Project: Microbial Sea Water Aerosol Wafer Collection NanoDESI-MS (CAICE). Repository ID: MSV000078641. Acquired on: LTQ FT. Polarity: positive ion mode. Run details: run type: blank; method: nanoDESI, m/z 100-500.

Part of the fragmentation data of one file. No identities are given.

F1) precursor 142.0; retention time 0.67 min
productMz = [122.9, 95.0, 129.4, 124.0, 97.0, 130.1, 75.0, 96.0, 59.9, 68.9, 108.9, 113.0, 85.0, 99.0, 110.0, 86.9, 125.0, 56.9]
ab = [100.0, 37.8, 31.9, 18.4, 14.1, 9.9, 8.1, 8.0, 6.9, 6.7, 6.1, 4.8, 4.5, 4.4, 4.1, 2.7, 2.3, 2.3]

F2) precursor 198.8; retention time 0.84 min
productMz = [167.0, 181.0, 162.8, 130.9, 180.0, 166.0, 124.0, 154.0, 138.0, 139.0, 68.9, 153.0, 123.0, 124.9, 140.0]
ab = [100.0, 45.3, 36.3, 33.9, 33.6, 24.7, 11.7, 11.6, 10.4, 10.3, 9.8, 6.2, 6.2, 3.2, 3.1]

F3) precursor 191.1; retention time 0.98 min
productMz = [155.6, 173.1, 107.9, 147.0, 132.9, 102.9, 146.0, 158.9, 115.9, 174.0, 118.9, 170.6, 62.8]
ab = [100.0, 17.4, 16.9, 16.3, 8.6, 7.2, 7.2, 6.4, 4.6, 3.5, 3.3, 3.0, 2.8]

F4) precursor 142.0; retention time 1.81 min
productMz = [122.9, 129.5, 95.0, 124.0, 96.9, 68.9, 75.0, 108.9, 96.0, 84.9, 59.9, 109.9, 98.9, 86.9, 113.0, 130.4, 124.9]
ab = [100.0, 38.0, 35.4, 19.7, 12.5, 8.6, 5.6, 5.5, 5.5, 5.2, 4.8, 4.3, 3.3, 3.1, 2.9, 2.7, 2.4]

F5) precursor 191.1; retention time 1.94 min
productMz = [155.7, 173.0, 107.9, 174.0, 147.0, 146.0, 102.8, 134.0, 172.1, 158.9, 132.9, 119.1, 148.0, 144.9, 178.8, 62.8]
ab = [100.0, 53.2, 43.2, 37.2, 24.1, 24.0, 15.7, 15.1, 10.3, 9.7, 8.6, 8.4, 4.8, 4.5, 2.7, 2.3]

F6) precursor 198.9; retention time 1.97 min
productMz = [166.9, 181.0, 130.9, 180.1, 166.0, 162.9, 68.9, 124.0, 139.0, 124.9, 154.0]
ab = [100.0, 43.6, 31.1, 27.5, 22.8, 17.5, 8.4, 7.8, 6.7, 3.7, 3.4]

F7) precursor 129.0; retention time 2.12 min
productMz = [73.9, 112.0, 123.3, 110.9, 125.8, 56.9, 114.5, 116.9, 68.9, 82.9, 101.0, 86.0]
ab = [100.0, 16.3, 14.0, 13.5, 13.0, 8.6, 7.0, 6.7, 5.5, 4.7, 3.4, 3.2]

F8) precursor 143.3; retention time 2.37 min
productMz = [82.8, 125.0, 110.9, 88.0, 97.0, 59.9, 124.0, 115.0, 131.9]
ab = [100.0, 76.4, 68.5, 67.7, 23.7, 9.3, 6.2, 4.2, 2.8]

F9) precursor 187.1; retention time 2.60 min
productMz = [104.9, 169.0, 98.9, 154.9, 143.0, 74.0, 168.0, 154.0, 150.8]
ab = [100.0, 40.0, 14.7, 12.8, 12.7, 10.0, 8.1, 5.5, 3.2]

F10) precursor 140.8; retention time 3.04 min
productMz = [73.9, 95.9, 122.9, 94.9, 122.0, 129.5, 68.9, 97.0, 75.0, 107.9, 80.9, 128.8, 114.0, 108.9, 99.0, 85.0]
ab = [100.0, 98.8, 46.1, 18.1, 9.6, 8.2, 6.3, 6.3, 5.1, 4.0, 3.9, 3.3, 3.2, 2.9, 2.7, 2.1]

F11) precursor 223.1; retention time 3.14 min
productMz = [176.9, 191.0, 205.0, 204.1, 163.0, 165.1, 179.0, 164.1, 206.1, 166.0, 124.9, 69.0, 194.1]
ab = [100.0, 58.6, 42.4, 38.4, 16.8, 15.6, 10.6, 7.8, 5.6, 5.2, 5.1, 3.1, 3.0]

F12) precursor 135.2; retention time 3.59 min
productMz = [86.0, 117.0, 88.9, 116.0, 87.0, 98.0, 72.9, 118.0, 80.9, 95.0, 106.0, 118.8]
ab = [100.0, 82.8, 44.1, 24.8, 13.4, 11.8, 11.2, 9.0, 8.4, 6.7, 2.3, 2.2]

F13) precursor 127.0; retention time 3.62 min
productMz = [109.0, 84.9, 114.4, 80.9, 99.0, 108.0, 95.0, 68.9, 82.9, 56.9]
ab = [100.0, 15.3, 10.9, 10.5, 9.6, 5.9, 5.8, 4.2, 3.9, 3.2]

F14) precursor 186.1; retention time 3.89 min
productMz = [168.9, 153.0, 104.8, 167.0, 150.9, 168.0, 74.0, 107.9, 68.9]
ab = [100.0, 16.6, 12.5, 7.2, 4.9, 4.1, 2.9, 2.8, 2.1]

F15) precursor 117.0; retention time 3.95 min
productMz = [99.9, 69.9, 98.0, 72.0, 58.0, 88.9, 74.0, 71.0]
ab = [100.0, 19.6, 13.3, 5.9, 5.9, 3.4, 3.2, 2.4]

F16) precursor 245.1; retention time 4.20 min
productMz = [227.1, 213.1, 226.1, 110.9, 228.1, 176.0, 107.9, 229.2, 201.0, 187.0, 217.0, 162.0]
ab = [100.0, 34.5, 32.8, 30.3, 23.1, 17.8, 15.1, 14.6, 12.2, 10.4, 9.5, 4.9]

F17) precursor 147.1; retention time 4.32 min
productMz = [130.0, 118.9, 129.0, 86.0, 68.9, 128.0, 102.0, 87.0, 89.0]
ab = [100.0, 73.5, 44.5, 36.8, 26.2, 25.5, 19.7, 8.3, 3.6]

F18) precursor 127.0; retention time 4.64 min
productMz = [108.9, 84.9, 99.0, 81.0, 114.2, 108.0, 68.9, 95.0, 57.0, 114.8]
ab = [100.0, 17.6, 10.6, 10.6, 6.4, 6.0, 3.8, 2.8, 2.5, 2.5]

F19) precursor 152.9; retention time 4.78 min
productMz = [120.9, 135.0, 134.0, 68.9, 146.8, 111.0, 88.9, 138.0, 93.0, 95.0]
ab = [100.0, 96.7, 93.4, 72.8, 67.0, 53.0, 49.9, 33.7, 19.0, 11.0]

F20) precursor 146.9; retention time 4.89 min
productMz = [119.0, 130.0, 86.0, 129.0, 128.0, 101.9, 86.9, 72.0, 104.0, 114.0, 88.9]
ab = [100.0, 91.3, 58.7, 51.2, 33.6, 26.3, 15.1, 9.2, 8.8, 4.8, 4.0]

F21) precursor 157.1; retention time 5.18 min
productMz = [78.8, 124.8, 110.0, 112.0, 139.1, 74.0, 96.9, 111.0]
ab = [100.0, 43.2, 37.3, 22.6, 5.9, 3.6, 2.2, 2.2]

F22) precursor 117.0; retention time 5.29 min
productMz = [100.0, 69.9, 98.0, 72.0, 71.0, 84.0]
ab = [100.0, 21.0, 19.0, 7.0, 3.3, 3.3]

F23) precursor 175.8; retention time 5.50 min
productMz = [157.1, 158.0, 59.9, 116.0, 130.0, 131.0, 62.8, 147.0, 107.9, 114.0]
ab = [100.0, 71.2, 36.1, 35.0, 27.4, 17.2, 16.3, 12.5, 7.9, 3.2]

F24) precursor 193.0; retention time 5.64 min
productMz = [134.9, 114.0, 175.0, 156.9, 119.0, 174.0, 133.0, 176.0, 123.8, 161.0, 68.9, 134.1, 107.8]
ab = [100.0, 28.3, 26.5, 15.1, 15.1, 14.0, 13.7, 11.5, 5.5, 2.6, 2.5, 2.4, 2.3]

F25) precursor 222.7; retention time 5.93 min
productMz = [177.0, 191.0, 205.1, 204.1, 163.0, 165.0, 179.0, 164.0, 125.0, 68.9, 166.0]
ab = [100.0, 89.7, 53.2, 44.2, 27.5, 25.5, 17.0, 8.7, 8.3, 5.2, 2.3]

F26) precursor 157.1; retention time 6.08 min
productMz = [78.8, 111.9, 110.0, 124.8, 139.0, 74.0, 111.0, 96.9]
ab = [100.0, 28.2, 27.0, 25.4, 7.7, 4.7, 3.4, 2.5]

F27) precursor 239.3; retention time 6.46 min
productMz = [221.1, 181.0, 193.0, 110.9, 179.1, 123.0, 207.1, 182.0, 222.1, 124.9, 220.1, 158.1, 139.0, 153.0, 180.1, 194.0, 151.1, 156.0]
ab = [100.0, 36.0, 32.7, 31.9, 25.8, 23.9, 19.8, 15.4, 14.1, 10.1, 9.8, 8.6, 7.8, 7.6, 6.9, 6.4, 5.5, 5.4]

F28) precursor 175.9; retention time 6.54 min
productMz = [157.1, 158.0, 59.9, 116.0, 147.0, 130.1, 131.0, 62.8, 133.1, 129.0, 143.0, 107.8]
ab = [100.0, 60.3, 30.4, 26.3, 18.5, 16.3, 16.0, 12.3, 8.8, 5.3, 2.8, 2.7]

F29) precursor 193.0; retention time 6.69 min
productMz = [135.0, 114.0, 175.0, 133.0, 156.9, 174.0, 107.9, 176.0, 119.0, 161.0, 150.9, 149.0, 104.9, 157.9, 148.0, 68.9, 83.0, 134.0]
ab = [100.0, 64.6, 47.1, 25.8, 24.9, 20.4, 18.0, 12.4, 12.1, 11.3, 8.1, 6.2, 6.1, 6.0, 6.0, 6.0, 5.3, 2.8]

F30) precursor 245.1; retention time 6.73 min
productMz = [227.1, 110.9, 229.1, 228.2, 213.1, 94.9, 167.0, 201.1, 226.1, 182.7, 173.1, 176.0, 141.0, 164.1, 135.0, 80.9, 187.0, 209.0]
ab = [100.0, 89.4, 50.9, 36.7, 34.9, 33.8, 30.0, 24.6, 20.0, 19.5, 16.9, 16.8, 15.2, 12.4, 9.7, 8.0, 7.8, 7.7]

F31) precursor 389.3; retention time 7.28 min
productMz = [331.2, 371.2, 345.2, 329.2, 301.2, 370.2, 332.3, 372.3, 343.2, 273.2, 251.1, 122.1, 313.3, 330.2, 252.0, 344.3, 328.0, 361.2]
ab = [100.0, 61.9, 29.5, 15.1, 10.1, 10.0, 9.2, 8.4, 8.3, 8.1, 7.0, 6.5, 6.2, 5.3, 5.1, 5.1, 3.8, 3.3]

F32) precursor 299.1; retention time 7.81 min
productMz = [271.0, 210.9, 225.0, 281.1, 135.0, 243.1, 186.2, 272.1, 158.1, 253.1, 280.2, 217.0, 267.2, 212.1, 255.1, 263.1, 240.1, 241.0]
ab = [100.0, 68.7, 21.5, 16.7, 12.1, 11.9, 10.3, 9.7, 9.5, 7.7, 5.0, 4.5, 4.0, 3.9, 3.6, 3.5, 3.1, 2.9]

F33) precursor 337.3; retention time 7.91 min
productMz = [279.0, 319.2, 277.2, 249.1, 278.1, 318.2, 291.1, 293.2, 237.1, 308.1, 276.2, 235.1, 275.2, 223.1, 181.1, 206.1, 305.1, 263.1]
ab = [100.0, 70.6, 35.9, 26.5, 25.4, 22.8, 9.6, 8.9, 8.1, 6.7, 6.3, 6.3, 6.1, 5.9, 5.8, 5.1, 5.0, 4.7]

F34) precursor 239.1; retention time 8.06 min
productMz = [221.1, 181.0, 193.0, 182.0, 123.0, 110.9, 179.1, 207.0, 220.1, 158.0, 180.0, 222.0, 178.0, 133.0, 194.0, 165.1, 151.0, 203.1]
ab = [100.0, 37.7, 27.7, 24.6, 24.3, 24.2, 21.6, 21.5, 18.3, 13.1, 13.0, 11.9, 11.7, 8.5, 6.8, 5.2, 5.1, 5.0]

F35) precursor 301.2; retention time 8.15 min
productMz = [240.2, 283.1, 255.2, 272.1, 243.1, 245.1, 257.1, 212.0, 269.1, 273.1, 211.0, 110.9, 213.0, 241.1, 265.2, 151.0, 282.2, 284.1]
ab = [100.0, 58.5, 51.3, 28.1, 26.8, 26.1, 16.4, 12.7, 12.3, 9.1, 7.6, 7.1, 7.1, 7.0, 6.8, 6.6, 5.7, 4.0]

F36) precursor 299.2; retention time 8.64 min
productMz = [271.0, 210.9, 225.1, 281.1, 134.9, 186.2, 243.1, 158.1, 272.1, 253.1, 217.1, 280.1, 255.0, 239.1, 240.1, 267.1, 212.0, 263.1]
ab = [100.0, 77.6, 23.6, 16.8, 14.5, 13.9, 12.3, 12.2, 11.7, 6.6, 5.7, 5.5, 4.7, 4.4, 4.3, 4.0, 3.3, 3.2]

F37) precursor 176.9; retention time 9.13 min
productMz = [148.9, 107.9, 159.0, 158.0]
ab = [100.0, 19.1, 15.0, 3.3]

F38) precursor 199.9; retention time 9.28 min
productMz = [166.9, 181.0, 111.0, 139.0, 130.9, 124.9, 155.0, 182.0, 153.0, 68.9, 163.1]
ab = [100.0, 27.8, 22.4, 15.8, 14.4, 10.7, 5.8, 5.4, 4.8, 4.7, 2.3]

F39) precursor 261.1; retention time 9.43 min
productMz = [203.1, 243.1, 216.9, 229.1, 242.1, 173.0, 135.0, 123.0, 244.0, 189.0]
ab = [100.0, 31.6, 14.5, 11.0, 9.8, 9.3, 9.0, 6.3, 5.2, 2.8]

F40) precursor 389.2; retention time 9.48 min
productMz = [331.2, 371.2, 345.2, 372.3, 332.2, 329.2, 344.2, 122.1, 273.2, 346.2, 343.3, 370.3, 252.0]
ab = [100.0, 46.4, 28.2, 22.8, 17.7, 14.4, 13.0, 7.5, 7.4, 5.2, 2.6, 2.4, 2.3]

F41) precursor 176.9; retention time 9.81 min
productMz = [149.0, 107.8, 159.0, 159.9, 132.9, 158.0]
ab = [100.0, 17.6, 14.8, 10.0, 5.1, 3.4]

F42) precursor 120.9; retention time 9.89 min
productMz = [62.9, 104.9, 93.0, 76.9, 102.0]
ab = [100.0, 54.8, 41.3, 22.9, 3.5]

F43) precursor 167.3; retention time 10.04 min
productMz = [134.9, 68.9, 149.0, 139.0, 123.0, 121.0, 109.0, 150.0, 120.0, 118.0, 107.0, 125.0, 111.0]
ab = [100.0, 23.1, 16.8, 6.1, 6.0, 6.0, 5.5, 4.6, 4.4, 4.2, 3.6, 2.7, 2.5]

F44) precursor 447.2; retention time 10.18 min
productMz = [389.2, 429.3, 387.2, 390.3, 402.2, 403.3, 430.3, 331.3, 359.3, 401.3, 428.3, 371.3, 386.3, 415.3, 313.1, 334.2, 388.3, 347.3]
ab = [100.0, 57.3, 24.5, 19.4, 14.9, 13.6, 12.8, 11.6, 11.0, 10.8, 9.8, 9.7, 6.5, 6.2, 5.9, 5.5, 5.1, 4.9]

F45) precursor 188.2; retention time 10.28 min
productMz = [171.0, 104.9, 155.0, 143.0, 144.0, 123.9, 119.9, 98.9, 152.9, 169.0, 145.0, 159.0]
ab = [100.0, 80.3, 47.1, 22.3, 19.8, 16.1, 15.1, 9.3, 8.4, 7.5, 7.3, 3.2]

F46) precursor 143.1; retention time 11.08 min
productMz = [110.9, 125.0, 82.8, 88.0, 124.0, 97.0, 59.9, 130.4, 96.0, 98.0]
ab = [100.0, 71.5, 60.0, 40.1, 26.2, 16.5, 10.9, 8.9, 3.8, 3.4]

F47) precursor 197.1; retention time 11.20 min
productMz = [123.0, 160.7, 164.9, 179.0, 139.0, 124.9, 82.9, 68.9, 152.0, 153.0, 161.7, 137.0, 178.1, 151.0, 169.1, 111.0, 138.0, 180.0]
ab = [100.0, 86.5, 86.1, 56.7, 24.9, 22.0, 21.7, 20.3, 15.2, 12.3, 10.7, 10.2, 8.2, 7.8, 5.4, 5.1, 5.0, 4.3]

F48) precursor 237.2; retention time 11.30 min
productMz = [177.0, 179.0, 219.1, 123.0, 193.0, 218.1, 137.0, 201.1, 191.0, 158.9, 195.1, 169.0, 202.9, 220.1, 205.0, 101.0, 125.0, 108.9]
ab = [100.0, 75.1, 59.1, 35.4, 21.6, 16.3, 15.4, 14.1, 14.0, 14.0, 13.2, 11.9, 11.3, 10.7, 9.0, 8.3, 8.3, 8.1]

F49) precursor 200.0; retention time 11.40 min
productMz = [166.9, 181.1, 130.9, 111.0, 122.0, 139.0, 182.0, 108.0, 125.0, 168.0, 68.9, 153.0, 155.0, 183.0, 132.9]
ab = [100.0, 32.4, 18.2, 17.0, 14.6, 13.3, 12.0, 9.1, 7.8, 7.5, 7.2, 6.7, 4.7, 3.9, 2.8]

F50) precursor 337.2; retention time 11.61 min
productMz = [279.2, 319.1, 277.2, 278.2, 249.1, 318.2, 291.2, 320.1, 269.1, 293.2, 280.1, 181.0, 308.1, 223.1, 255.0, 237.1, 275.2, 276.2]
ab = [100.0, 77.3, 34.2, 27.4, 25.7, 22.8, 12.6, 10.3, 10.2, 9.9, 9.3, 8.6, 7.9, 7.1, 6.7, 6.6, 6.3, 6.1]

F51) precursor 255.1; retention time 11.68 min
productMz = [187.0, 182.9, 237.1, 139.0, 124.9, 181.0, 236.1, 172.9, 195.0, 223.1, 123.0, 137.0, 213.1, 196.1, 197.1, 172.1, 194.1, 95.0]
ab = [100.0, 83.6, 70.5, 61.5, 50.0, 43.1, 35.1, 33.0, 29.7, 27.2, 18.6, 18.5, 12.2, 11.4, 11.3, 8.8, 8.2, 6.7]

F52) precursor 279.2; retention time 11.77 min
productMz = [221.0, 261.1, 191.1, 201.1, 260.2, 233.1, 219.0, 235.1, 220.0, 205.0, 236.1, 232.1]
ab = [100.0, 63.2, 40.9, 19.7, 18.1, 17.5, 16.8, 7.0, 5.9, 3.8, 3.8, 3.8]

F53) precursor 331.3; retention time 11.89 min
productMz = [273.2, 313.1, 240.3, 203.1, 285.2, 287.2, 312.2, 274.1, 193.0, 269.4]
ab = [100.0, 60.0, 50.2, 17.8, 12.5, 12.3, 12.3, 11.4, 8.3, 3.6]

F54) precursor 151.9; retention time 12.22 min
productMz = [133.0, 110.9, 135.0, 88.9, 146.7, 93.0, 137.9, 134.0, 63.9, 109.0, 107.0, 123.0]
ab = [100.0, 31.9, 15.1, 12.9, 11.2, 11.0, 10.1, 8.4, 6.1, 3.8, 3.6, 3.6]

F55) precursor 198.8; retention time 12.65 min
productMz = [167.0, 181.0, 130.9, 166.0, 180.0, 162.8, 124.0, 139.0, 68.9, 154.0, 138.0, 140.0]
ab = [100.0, 36.3, 31.1, 30.5, 28.8, 15.1, 11.3, 10.9, 10.4, 7.2, 5.9, 2.7]

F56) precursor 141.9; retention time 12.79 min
productMz = [122.9, 95.0, 129.3, 124.0, 96.9, 68.9, 130.1, 109.0, 96.0, 113.0, 99.0, 75.0, 85.0, 110.0, 80.9, 60.0, 86.9, 83.0]
ab = [100.0, 31.6, 30.9, 14.8, 9.5, 8.0, 7.8, 7.3, 5.9, 4.7, 4.3, 4.1, 3.8, 3.3, 3.2, 3.2, 2.3, 2.1]

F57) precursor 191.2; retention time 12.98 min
productMz = [155.8, 107.9, 173.0, 147.0, 132.9, 173.9, 146.0, 144.9, 103.0, 179.9, 119.0, 170.5, 162.0, 113.0, 122.9, 159.0, 135.0, 123.7]
ab = [100.0, 44.7, 36.2, 26.0, 22.5, 21.1, 12.4, 8.1, 7.5, 7.4, 7.1, 6.6, 5.9, 5.6, 5.5, 5.3, 4.9, 2.5]

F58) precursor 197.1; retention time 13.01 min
productMz = [122.9, 165.0, 160.9, 179.1, 139.0, 124.9, 68.9, 82.9, 137.0, 152.0, 178.0, 153.0, 151.0, 110.9, 169.0, 161.7, 180.0]
ab = [100.0, 95.0, 69.2, 64.4, 25.0, 21.8, 20.2, 19.1, 12.7, 10.3, 8.7, 8.5, 7.5, 7.1, 6.2, 5.0, 2.8]

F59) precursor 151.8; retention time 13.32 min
productMz = [132.9, 110.9, 135.0, 88.9, 146.8, 138.0, 134.0, 63.9, 93.0, 109.0, 124.0, 107.0, 123.0]
ab = [100.0, 58.8, 31.8, 31.7, 31.2, 21.6, 14.8, 11.7, 8.0, 6.8, 6.0, 5.6, 5.2]

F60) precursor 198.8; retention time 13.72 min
productMz = [167.0, 181.1, 180.0, 166.0, 130.9, 162.8, 154.0, 124.0, 68.9, 123.0, 139.0, 125.0, 140.0]
ab = [100.0, 42.9, 39.5, 38.8, 30.0, 16.4, 12.5, 11.4, 11.0, 6.8, 6.5, 6.4, 2.8]
